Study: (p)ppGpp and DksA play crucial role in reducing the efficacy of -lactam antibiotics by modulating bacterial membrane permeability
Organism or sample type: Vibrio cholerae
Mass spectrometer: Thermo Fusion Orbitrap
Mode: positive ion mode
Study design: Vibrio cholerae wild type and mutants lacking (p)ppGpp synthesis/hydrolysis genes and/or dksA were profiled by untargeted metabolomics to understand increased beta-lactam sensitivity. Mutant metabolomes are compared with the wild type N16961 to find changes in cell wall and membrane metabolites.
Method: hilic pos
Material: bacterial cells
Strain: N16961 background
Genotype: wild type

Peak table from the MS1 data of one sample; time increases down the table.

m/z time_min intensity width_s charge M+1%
334.3034 10.62 6.7e3 100 - -
337.3143 10.65 7.9e3 236 - -
141.0911 10.65 7.8e3 62 - -
390.6599 10.65 7.4e3 268 - -
106.0864 10.65 6.7e3 128 - -
73.0762 10.65 5.6e3 46 - -
424.6968 10.71 1.1e4 226 - -
211.1734 10.71 6.9e3 46 - -
510.5798 10.71 6.6e3 18 - -
290.2772 10.71 6.6e3 16 - -
442.6550 10.71 6.1e3 25 - -
476.6003 10.71 6.1e3 11 - -
348.7850 10.71 5.7e3 25 - -
234.8399 10.71 5.7e3 66 - -
96.9279 10.74 2.3e4 819 - -
276.8316 10.74 1.1e4 474 - -
520.6295 10.74 7.3e3 176 - -
155.1067 10.74 7.2e3 18 - -
684.2031 10.74 5.5e3 11 - -
322.7611 10.77 5.5e3 36 - -
195.1226 10.80 1.1e4 11 - -
170.8593 10.80 7.6e3 57 - -
544.6558 10.83 6.4e3 215 - -
160.0969 10.83 5.6e3 9 - -
508.6792 10.86 6.3e3 30 - -
380.6726 10.86 6.2e3 16 - -
213.1486 10.86 5.6e3 14 - -
414.6181 10.89 8.2e3 391 - -
390.7179 10.89 6.2e3 55 - -
269.2476 10.89 5.5e3 48 - -
355.0116 10.92 7.1e3 146 - -
191.1278 10.92 6.4e3 21 - -
326.7379 10.95 2.0e4 522 - -
572.6771 10.95 6.5e3 96 - -
526.6507 10.95 5.8e3 25 - -
323.2987 10.95 5.6e3 35 - -
195.1229 10.98 1.4e4 18 - -
141.1135 10.98 6.3e3 43 - -
312.8083 10.98 5.9e3 128 - -
266.7531 10.98 5.7e3 23 - -
442.6550 11.01 5.8e3 53 - -
538.6009 11.01 5.6e3 25 - -
352.7619 11.04 9.3e3 543 - -
227.2006 11.04 7.2e3 30 - -
215.1254 11.04 7.2e3 117 - -
133.1336 11.04 6.9e3 55 - -
141.0053 11.04 6.1e3 71 - -
372.3191 11.07 7.3e3 51 - -
588.6512 11.07 6.7e3 60 - -
124.0587 11.07 6.0e3 55 - -
176.0231 11.09 6.4e3 45 - -
126.0663 11.09 6.0e3 21 - -
454.6050 11.09 5.6e3 23 - -
484.6528 11.12 9.4e3 417 - -
378.6751 11.12 9.3e3 210 - -
191.1040 11.12 5.8e3 25 - -
216.2264 11.15 7.1e3 52 - -
324.7115 11.15 7.1e3 460 - -
388.3422 11.15 6.9e3 32 - -
132.1496 11.15 6.7e3 30 - -
306.2639 11.15 6.7e3 43 - -
520.6294 11.15 6.0e3 85 - -
238.1650 11.15 6.0e3 14 - -
146.1652 11.18 3.5e4 716 - -
175.1329 11.18 1.6e4 241 - -
270.8849 11.18 7.2e3 140 - -
188.1281 11.18 7.1e3 305 - -
112.1122 11.18 5.4e3 34 - -
195.1228 11.21 1.4e4 11 - -
276.2534 11.21 1.1e4 215 - -
147.1128 11.21 5.7e3 32 - -
363.7098 11.24 7.4e3 52 - -
109.1013 11.24 5.9e3 53 - -
180.9784 11.24 5.8e3 12 - -
596.7034 11.24 5.8e3 37 - -
382.7049 11.24 5.7e3 46 - -
158.9965 11.27 5.8e3 30 - -
394.3469 11.30 6.3e3 69 - -
89.0711 11.30 5.7e3 43 - -
488.5506 11.33 7.7e3 85 - -
611.1849 11.33 6.4e3 41 - -
326.8515 11.33 5.6e3 20 - -
94.0653 11.36 5.4e4 566 - -
200.1839 11.36 5.9e3 158 - -
500.6269 11.36 5.5e3 30 - -
126.0914 11.42 6.7e3 133 - -
316.7857 11.42 6.5e3 9 - -
210.8728 11.42 6.2e3 21 - -
191.1278 11.45 6.2e3 30 - -
142.1227 11.45 6.1e3 12 - -
209.1536 11.48 5.6e3 18 - -
558.5855 11.48 5.6e3 12 - -
270.8287 11.51 1.1e4 492 - -
306.7400 11.51 6.9e3 190 - -
127.0754 11.51 6.9e3 39 - -
309.2466 11.57 7.9e3 629 - -
75.0999 11.57 7.9e3 195 - -
142.0863 11.57 7.7e3 92 - -
145.1336 11.57 7.6e3 243 - -
248.1857 11.57 7.3e3 92 - -
185.1173 11.57 7.0e3 142 - -
171.1016 11.57 6.1e3 126 - -
151.1118 11.60 5.4e3 27 - -
141.0659 11.63 6.6e3 176 - -
286.8027 11.63 5.6e3 27 - -
420.6730 11.63 5.6e3 16 - -
199.1917 11.66 9.8e3 520 - -
218.8600 11.66 7.0e3 21 - -
536.6034 11.66 6.1e3 75 - -
127.0503 11.66 5.8e3 43 - -
390.7179 11.66 5.6e3 11 - -
269.2475 11.66 5.6e3 9 - -
104.0788 11.72 6.2e3 30 - -
263.2494 11.75 1.2e4 226 - -
308.7720 11.75 1.1e4 430 - -
316.7857 11.75 6.7e3 37 - -
610.6329 11.75 5.9e3 39 - -
152.0707 11.75 5.8e3 20 - -
110.0714 11.78 6.4e3 229 - -
143.0816 11.78 5.8e3 41 - -
363.7098 11.78 5.7e3 27 - -
132.1496 11.78 5.6e3 25 - -
378.6809 11.80 8.3e3 382 - -
209.1536 11.80 6.2e3 28 - -
113.0598 11.80 5.6e3 76 - -
221.1384 11.83 8.2e3 284 - -
180.8716 11.83 7.7e3 146 - -
199.0013 11.83 6.0e3 12 - -
137.0710 11.83 5.8e3 67 - -
584.6092 11.83 5.6e3 39 - -
195.1229 11.86 1.5e4 36 - -
183.1016 11.89 6.0e3 91 - -
109.1013 11.92 6.7e3 18 - -
157.0860 11.92 5.7e3 105 - -
326.8514 11.92 5.4e3 55 - -
310.8203 11.95 7.0e3 37 - -
388.3423 11.95 6.3e3 57 - -
586.6535 11.95 5.7e3 32 - -
141.1135 11.98 6.5e3 11 - -
191.1040 11.98 6.1e3 82 - -
323.2987 11.98 5.8e3 124 - -
126.0663 11.98 5.6e3 83 - -
195.1228 12.01 1.5e4 9 - -
234.8399 12.01 7.2e3 146 - -
306.2639 12.01 6.8e3 14 - -
372.3192 12.01 5.8e3 35 - -
151.1118 12.01 5.6e3 64 - -
116.1071 12.04 7.5e3 355 - -
234.9172 12.04 7.0e3 105 - -
394.3470 12.04 5.7e3 96 - -
290.2771 12.07 7.4e3 67 - -
139.0503 12.13 1.6e4 732 - -
334.3034 12.13 7.3e3 218 - -
210.8469 12.13 5.5e3 30 - -
170.8592 12.16 7.3e3 12 - -
450.7206 12.16 7.1e3 135 - -
356.7723 12.16 7.1e3 181 - -
562.6272 12.22 8.2e3 83 - -
109.1013 12.22 5.7e3 28 - -
508.6791 12.22 5.6e3 98 - -
216.2264 12.22 5.5e3 50 - -
195.1229 12.25 1.3e4 20 - -
309.2274 12.25 9.0e3 361 - -
122.0965 12.25 5.8e3 23 - -
199.2057 12.28 1.0e4 623 - -
138.0550 12.31 6.7e3 21 - -
179.1278 12.31 6.4e3 50 - -
474.6031 12.31 6.3e3 107 - -
262.9780 12.37 6.0e3 64 - -
306.2639 12.37 5.5e3 11 - -
107.0856 12.40 7.0e3 32 - -
218.8660 12.40 5.7e3 34 - -
331.0023 12.43 6.2e3 7 - -
124.0870 12.43 6.0e3 211 - -
444.4048 12.43 5.8e3 21 - -
560.6298 12.43 5.6e3 41 - -
292.2201 12.46 9.8e3 462 - -
102.1279 12.46 5.9e3 53 - -
209.1537 12.49 5.5e3 32 - -
123.0846 12.51 6.1e3 43 - -
144.0656 12.51 5.9e3 32 - -
97.0762 12.51 5.8e3 27 - -
248.1857 12.51 5.5e3 14 - -
290.2771 12.54 7.3e3 32 - -
101.0711 12.54 7.0e3 366 - -
170.1176 12.54 5.9e3 112 - -
175.1329 12.57 1.6e4 142 - -
584.6092 12.57 5.5e3 12 - -
558.5853 12.60 6.7e3 9 - -
596.7031 12.63 5.7e3 16 - -
138.0550 12.66 6.5e3 27 - -
390.7178 12.66 5.5e3 41 - -
170.1288 12.69 6.4e3 240 - -
143.0816 12.69 5.9e3 44 - -
212.8423 12.72 7.2e3 91 - -
297.2400 12.75 8.7e3 62 - -
242.2843 12.75 5.7e3 32 - -
257.2476 12.78 9.0e3 669 - -
219.1744 12.78 6.0e3 32 - -
372.8299 12.81 5.7e3 14 - -
